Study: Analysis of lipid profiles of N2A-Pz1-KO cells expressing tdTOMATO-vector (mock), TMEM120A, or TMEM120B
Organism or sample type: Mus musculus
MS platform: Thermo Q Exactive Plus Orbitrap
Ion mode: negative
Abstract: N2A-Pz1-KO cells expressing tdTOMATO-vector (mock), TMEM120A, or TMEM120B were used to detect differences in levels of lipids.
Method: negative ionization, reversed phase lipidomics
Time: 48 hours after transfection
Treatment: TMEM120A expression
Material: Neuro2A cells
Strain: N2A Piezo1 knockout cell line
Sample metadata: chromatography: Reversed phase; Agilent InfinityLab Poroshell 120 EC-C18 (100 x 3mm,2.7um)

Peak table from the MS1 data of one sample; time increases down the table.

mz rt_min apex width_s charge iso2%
286.0389 18.16 9.7e4 3 - -
480.3264 18.21 4.2e4 63 - -
286.0390 18.28 1.0e5 8 1 -
286.0389 18.33 9.5e4 2 - -
241.0198 18.36 1.2e5 224 - -
239.1289 18.36 6.6e4 5 - -
286.0389 18.38 1.1e5 3 - -
286.0390 18.45 1.1e5 6 - -
239.1289 18.50 7.2e4 3 - -
286.0390 18.52 1.3e5 8 1 -
239.0956 18.63 5.9e4 16 - -
286.0390 18.68 1.0e5 6 - -
283.1039 18.73 5.0e4 226 - -
286.0390 18.76 1.1e5 4 - -
467.2438 18.77 1.8e5 429 - -
239.1290 18.79 8.1e4 15 - -
241.2174 18.81 1.9e5 148 - -
286.0390 18.83 1.0e5 5 - -
239.0956 18.83 5.3e4 12 - -
285.2711 18.84 1.1e5 131 - -
216.9922 18.86 4.5e4 171 - -
351.2514 18.90 4.3e4 91 - -
262.9881 18.96 4.7e4 224 - -
239.0955 19.01 4.9e4 2 - -
368.9306 19.01 4.3e4 223 - -
405.3009 19.03 5.7e4 134 - -
286.0390 19.04 1.2e5 4 - -
239.0956 19.09 4.9e4 7 - -
286.0390 19.10 1.2e5 4 - -
239.1290 19.14 7.1e4 31 - -
239.0955 19.17 5.7e4 4 - -
286.0391 19.20 1.2e5 9 - -
239.0956 19.21 4.2e4 3 - -
286.0391 19.29 1.2e5 7 - -
338.2393 19.40 1.3e5 342 - -
286.0390 19.43 1.2e5 3 1 -
286.0390 19.48 1.1e5 4 - -
239.1290 19.51 7.4e4 22 - -
239.0956 19.53 5.5e4 37 - -
400.9528 19.54 4.2e4 99 - -
